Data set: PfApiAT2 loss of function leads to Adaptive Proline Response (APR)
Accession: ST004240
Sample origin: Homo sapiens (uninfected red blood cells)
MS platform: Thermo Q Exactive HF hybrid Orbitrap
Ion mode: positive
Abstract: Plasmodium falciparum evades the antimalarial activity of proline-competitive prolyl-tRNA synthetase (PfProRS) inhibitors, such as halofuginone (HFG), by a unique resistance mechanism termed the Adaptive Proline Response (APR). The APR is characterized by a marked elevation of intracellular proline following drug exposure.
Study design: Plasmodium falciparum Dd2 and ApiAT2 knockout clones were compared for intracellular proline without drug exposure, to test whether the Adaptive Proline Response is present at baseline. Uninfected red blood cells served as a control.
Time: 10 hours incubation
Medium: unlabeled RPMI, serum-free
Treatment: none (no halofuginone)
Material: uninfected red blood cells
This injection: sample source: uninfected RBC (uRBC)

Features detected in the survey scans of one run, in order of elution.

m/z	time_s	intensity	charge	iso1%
334.302	197	2.8e5	-	-
186.213	197	2.7e5	-	-
118.065	197	6.9e5	-	-
220.118	198	6.5e5	1	9
74.352	198	4.9e5	-	-
355.063	198	4.8e5	-	-
74.096	200	1.1e6	-	-
363.237	200	4.5e5	1	21
186.214	200	2.9e5	-	-
212.164	200	7.6e5	-	-
214.085	200	4.9e5	-	-
334.302	200	3.2e5	-	-
347.123	203	1.8e6	1	19
170.081	204	6.4e5	-	-
186.213	204	3.3e5	-	-
80.948	205	2.2e5	-	-
152.070	205	6.0e5	-	-
245.982	205	2.4e5	-	-
188.066	206	3.9e5	-	-
114.092	207	1.1e6	-	-
512.415	207	2.3e5	-	-
156.040	209	2.7e5	-	-
231.072	209	2.8e5	-	-
114.092	209	1.5e6	-	-
118.065	209	7.4e5	-	-
670.144	210	2.1e5	-	-
687.171	210	2.7e5	-	-
685.173	211	6.5e5	-	-
114.092	211	1.6e6	1	8
686.176	212	3.0e5	-	-
458.180	212	2.3e5	-	-
250.987	212	1.7e6	-	-
186.213	213	4.1e5	-	-
114.092	214	1.6e6	-	-
146.081	214	2.3e5	-	-
108.081	215	1.7e6	-	-
187.218	215	2.2e5	-	-
265.003	216	6.3e5	-	-
254.102	216	2.1e5	-	-
576.410	218	2.5e5	-	-
214.085	218	5.2e5	-	-
124.087	219	2.0e6	-	-
187.218	221	2.6e5	-	-
108.081	221	1.7e6	-	-
159.051	222	2.3e5	-	-
676.181	222	2.1e5	-	-
186.213	223	5.9e5	-	-
680.181	223	3.2e5	-	-
731.179	224	1.6e6	-	-
734.180	224	3.0e5	1	25
214.085	224	5.4e5	-	-
108.081	225	1.5e6	-	-
679.179	225	1.2e6	-	-
732.183	225	6.8e5	-	-
733.177	225	6.4e5	-	-
714.152	226	3.8e5	1	43
80.948	226	2.8e5	-	-
334.331	226	2.3e5	1	27
170.081	226	1.1e6	-	-
81.053	227	5.5e5	-	-
187.219	227	3.1e5	-	-
108.081	227	2.2e6	-	-
74.096	227	1.3e6	-	-
713.144	227	2.1e5	-	-
186.214	227	6.1e5	-	-
130.159	228	2.3e6	-	-
123.056	228	9.9e5	-	-
125.090	228	2.7e5	-	-
187.218	228	2.7e5	-	-
334.326	229	2.1e5	-	-
214.080	229	2.8e5	-	-
214.085	229	5.5e5	-	-
170.081	230	1.2e6	-	-
186.213	230	7.4e5	-	-
123.056	230	1.1e6	-	-
74.096	230	1.1e6	-	-
170.081	233	1.1e6	-	-
107.070	233	3.1e5	-	-
80.050	233	1.8e6	-	-
214.080	233	2.6e5	-	-
334.331	234	3.9e5	-	-
186.213	235	7.5e5	-	-
151.096	235	1.8e6	1	8
123.056	235	9.0e5	-	-
187.219	235	3.5e5	-	-
214.081	235	2.8e5	-	-
118.065	236	9.3e5	-	-
187.219	236	3.7e5	-	-
80.948	237	3.2e5	-	-
214.100	237	2.4e5	-	-
347.123	237	5.7e5	-	-
702.170	237	2.3e5	-	-
348.107	237	2.1e5	1	26
617.179	237	1.7e6	-	-
670.183	237	5.4e5	-	-
652.152	237	5.4e5	1	34
671.180	237	4.6e5	1	40
614.180	237	3.2e5	-	-
173.078	237	2.4e5	-	-
108.081	238	2.2e6	-	-
187.219	238	3.7e5	-	-
718.203	238	7.3e5	-	-
700.172	238	5.8e5	1	45
699.165	238	4.3e5	-	-
206.139	238	3.2e5	-	-
662.202	238	3.1e5	1	52
720.200	238	2.6e5	-	-
719.198	240	6.4e5	-	-
717.200	240	1.7e6	-	-
186.213	240	9.2e5	-	-
302.070	240	5.1e5	-	-
620.436	240	3.0e5	-	-
296.114	240	2.8e5	-	-
108.081	241	2.2e6	-	-
139.050	242	6.7e5	-	-
74.096	243	1.3e6	-	-
186.214	243	8.2e5	-	-
187.219	243	3.6e5	-	-
121.040	243	8.2e5	-	-
334.294	243	5.1e5	-	-
80.049	243	3.7e5	-	-
89.060	243	3.7e5	-	-
618.155	244	1.1e6	1	40
139.050	244	1.1e6	-	-
654.131	244	7.8e5	1	33
671.156	244	2.3e5	1	37
187.218	244	4.6e5	1	17
664.161	246	2.2e5	-	-
121.040	246	1.5e6	-	-
139.050	247	1.5e6	-	-
187.218	247	4.4e5	-	-
102.128	247	2.2e5	-	-
118.065	247	8.8e5	-	-
214.100	247	2.8e5	-	-
139.050	248	1.6e6	1	7
334.337	248	2.2e5	-	-
334.326	249	4.9e5	-	-
125.090	249	3.4e5	-	-
187.218	249	4.4e5	-	-
121.040	249	1.5e6	-	-
80.948	249	4.2e5	-	-
186.213	250	1.1e6	-	-
118.065	250	8.6e5	-	-
669.179	251	1.6e6	1	41
118.065	251	8.7e5	-	-
652.151	251	6.4e5	1	32
214.180	251	3.8e5	1	25
74.096	252	1.5e6	-	-
671.176	252	3.9e5	-	-
705.182	254	2.2e5	-	-
703.184	254	6.9e5	-	-
187.219	254	5.9e5	-	-
713.065	254	2.2e5	-	-
686.156	254	2.5e5	1	38
650.181	255	1.9e6	1	36
685.149	255	2.4e5	-	-
704.187	255	2.4e5	-	-
133.086	255	2.1e5	-	-
118.065	256	9.8e5	-	-
74.096	256	1.4e6	-	-
334.337	256	2.7e5	-	-
338.341	256	5.1e5	-	-
86.095	256	2.4e5	-	-
107.070	257	3.3e5	-	-
118.065	258	9.2e5	-	-
664.462	258	2.8e5	-	-
100.076	258	2.2e5	-	-
74.096	259	1.5e6	-	-
186.213	259	1.2e6	-	-
166.097	259	2.3e5	-	-
122.081	259	2.1e5	-	-
298.096	260	5.6e5	-	-
618.181	260	3.4e5	-	-
196.126	260	3.0e5	-	-
217.105	261	3.2e5	-	-
89.060	261	2.7e5	-	-
165.087	261	2.2e5	-	-
314.091	262	7.7e5	-	-
214.081	262	3.2e5	-	-
651.145	262	6.5e5	-	-
338.341	262	5.5e5	-	-
340.047	262	5.5e5	-	-
614.180	262	3.6e5	-	-
214.099	262	2.5e5	-	-
145.049	263	6.0e5	1	12
173.067	264	1.5e6	-	-
85.028	264	8.8e5	-	-
334.337	264	3.2e5	-	-
74.096	264	1.9e6	-	-
74.096	265	1.6e6	-	-
187.219	265	6.3e5	-	-
214.079	265	3.5e5	-	-
186.239	265	2.1e5	-	-
83.060	266	2.9e5	-	-
172.956	266	2.1e5	-	-
98.512	266	7.8e5	-	-
214.100	266	3.4e5	-	-
113.964	266	2.5e5	-	-
110.020	267	7.3e5	-	-
83.576	268	4.6e5	-	-
113.035	268	2.7e5	-	-
186.213	268	1.7e6	-	-
187.218	268	7.1e5	-	-
86.096	268	3.2e5	-	-
74.096	268	1.8e6	-	-
77.038	269	2.3e5	-	-
214.100	269	3.4e5	-	-
186.205	269	2.9e5	-	-
83.576	270	4.6e5	-	-
186.241	270	2.1e5	-	-
160.022	270	3.7e5	-	-
186.250	270	2.1e5	-	-
338.341	271	5.3e5	-	-
520.508	271	2.5e5	-	-
104.107	271	2.2e5	-	-
550.628	271	3.0e5	-	-
80.948	271	4.2e5	-	-
186.213	272	2.0e6	-	-
74.096	272	1.9e6	-	-
85.028	272	1.2e6	-	-
145.049	272	1.2e6	-	-
334.343	272	3.3e5	-	-
214.100	272	3.6e5	-	-
214.079	273	3.7e5	-	-
85.028	275	1.5e6	-	-
139.050	275	9.3e5	-	-
214.081	275	3.2e5	-	-
187.234	276	2.2e5	-	-
186.238	276	4.4e5	-	-
270.315	276	4.2e5	-	-
334.277	276	4.1e5	-	-
74.096	277	2.0e6	-	-
284.314	277	2.7e5	-	-
715.062	277	2.2e5	-	-
145.049	278	1.5e6	-	-
85.028	278	1.4e6	-	-
118.065	278	1.3e6	1	13
186.235	278	6.5e5	-	-
349.292	278	3.5e5	-	-
216.093	278	3.0e5	-	-
316.284	278	2.6e5	-	-
187.219	278	1.3e6	-	-
170.154	279	3.6e5	-	-
86.096	279	5.6e5	-	-
298.346	279	2.7e5	-	-
205.016	279	2.6e5	-	-
407.412	279	2.0e6	-	-
362.341	279	6.2e5	1	27
184.206	279	2.6e5	-	-
335.008	279	2.2e5	-	-
617.178	280	7.9e5	-	-
338.341	280	5.8e5	-	-
448.050	280	3.3e5	-	-
182.081	280	2.8e5	-	-
348.325	280	2.2e5	-	-
159.030	280	5.7e5	-	-
332.331	280	4.8e5	-	-
304.299	280	2.9e5	-	-
359.305	280	2.8e5	-	-
333.618	280	2.5e5	-	-
83.827	280	2.4e5	-	-
186.251	280	2.9e5	-	-
216.085	280	2.3e6	1	15
83.576	280	9.6e5	-	-
186.238	280	3.3e5	-	-
336.052	280	3.0e5	-	-
320.294	280	2.4e5	-	-
215.088	281	3.2e5	-	-
342.043	281	2.2e5	-	-
212.074	281	3.5e5	-	-
350.305	282	6.0e5	-	-
408.415	282	5.9e5	-	-
368.424	282	4.1e5	-	-
187.219	283	1.5e6	-	-
80.948	283	4.6e5	-	-
142.159	283	3.4e5	-	-
286.273	283	3.2e5	-	-
358.331	283	2.4e5	-	-
86.096	283	8.1e5	-	-
200.237	283	2.9e5	-	-
177.043	283	2.2e5	-	-
330.300	283	9.3e5	1	16
409.409	283	6.4e5	1	31
185.934	283	4.0e5	-	-
128.143	283	3.8e5	-	-
186.512	284	4.2e5	-	-
446.053	284	4.3e5	-	-
444.056	284	4.1e5	-	-
188.221	284	2.8e5	-	-
499.056	284	2.4e5	-	-
77.038	285	2.1e5	-	-
348.289	285	1.3e6	-	-
616.176	285	2.2e6	1	37
186.215	285	2.0e6	-	-
338.341	285	6.6e5	-	-
265.118	285	5.5e5	-	-
669.179	285	4.7e5	-	-
244.263	286	8.1e5	-	-
230.248	286	5.5e5	-	-
312.362	286	2.7e5	-	-
285.046	286	2.2e5	-	-
144.982	286	1.1e6	-	-
216.093	286	2.9e5	-	-
262.180	286	2.2e5	-	-
71.081	287	2.8e5	-	-
102.128	287	1.2e6	-	-
228.268	287	8.8e5	-	-
124.087	287	1.4e6	-	-
160.023	287	3.5e5	-	-
218.211	287	4.0e5	-	-
144.175	288	2.4e5	-	-
177.051	288	2.1e5	-	-
200.201	288	7.8e5	1	18
146.980	288	5.1e5	-	-
274.274	288	2.2e5	1	28
669.179	288	1.8e6	1	41
652.151	288	6.7e5	-	-
614.180	288	5.6e5	-	-
651.144	288	4.4e5	-	-
299.313	288	2.5e5	-	-
124.087	289	1.5e6	-	-
144.982	289	1.2e6	-	-
134.045	289	3.2e5	-	-
367.237	289	3.1e5	1	22
124.087	290	1.4e6	-	-
85.028	290	1.1e6	-	-
102.128	291	1.7e6	-	-
298.310	291	1.1e6	-	-
338.050	291	6.2e5	-	-
83.060	291	5.0e5	-	-
261.131	291	3.0e5	1	13
122.097	291	5.1e5	-	-
137.046	291	1.3e6	-	-
109.084	291	5.6e5	-	-
142.122	291	2.1e5	-	-
122.097	292	6.6e5	1	10
144.138	292	2.6e5	1	12
146.154	292	5.1e5	1	11
158.096	292	4.8e5	-	-
300.326	292	2.3e5	-	-
670.183	292	8.4e5	-	-
652.152	292	7.5e5	-	-
614.180	292	6.1e5	-	-
651.144	292	4.1e5	-	-
672.180	292	2.8e5	-	-
184.073	293	2.4e5	-	-
145.049	293	1.8e6	-	-
725.510	293	4.4e5	1	43
469.271	293	2.8e5	1	30
216.096	293	2.3e5	-	-
459.250	293	2.1e5	1	34
603.535	294	1.5e6	1	43
599.503	294	1.2e6	1	47
338.341	294	8.9e5	1	27
175.071	294	6.1e5	1	9
393.240	294	3.7e5	1	25
625.518	294	3.2e5	1	41
709.516	294	2.3e5	1	60
189.087	294	2.1e5	-	-
714.506	294	2.2e6	1	46
577.519	294	1.9e6	1	43
147.076	294	1.9e6	1	6
227.033	294	1.7e6	1	6
742.537	294	1.4e6	1	51
718.537	294	1.3e6	1	42
692.521	294	1.2e6	1	48
716.521	294	9.6e5	1	42
601.519	294	7.7e5	1	44
697.479	294	6.8e5	1	42
441.240	294	6.7e5	1	27
605.550	294	6.1e5	1	39
740.522	294	5.4e5	1	48
738.506	294	4.3e5	1	52
287.237	294	3.0e5	-	-
723.494	294	2.6e5	1	39
302.070	294	2.6e5	-	-
683.500	294	2.5e5	1	47
623.503	294	2.3e5	1	47
127.039	294	2.2e6	1	7
97.029	294	7.9e5	-	-
720.552	294	4.7e5	1	42
99.044	294	3.7e5	-	-
187.060	294	3.6e5	-	-
673.479	294	3.4e5	1	47
169.049	294	3.2e5	-	-
276.074	294	2.9e5	-	-
109.029	294	2.6e5	-	-
223.081	294	6.8e5	-	-
163.060	294	6.8e5	-	-
165.087	294	4.5e5	-	-
122.081	294	4.0e5	-	-
164.092	294	3.1e5	-	-
162.076	294	2.7e5	-	-
203.053	295	1.8e6	1	7
239.149	295	1.3e6	1	14
79.021	295	3.9e5	-	-
124.087	295	1.4e6	-	-
652.152	295	1.1e6	1	28
263.073	295	4.0e5	-	-
138.043	295	2.5e5	-	-
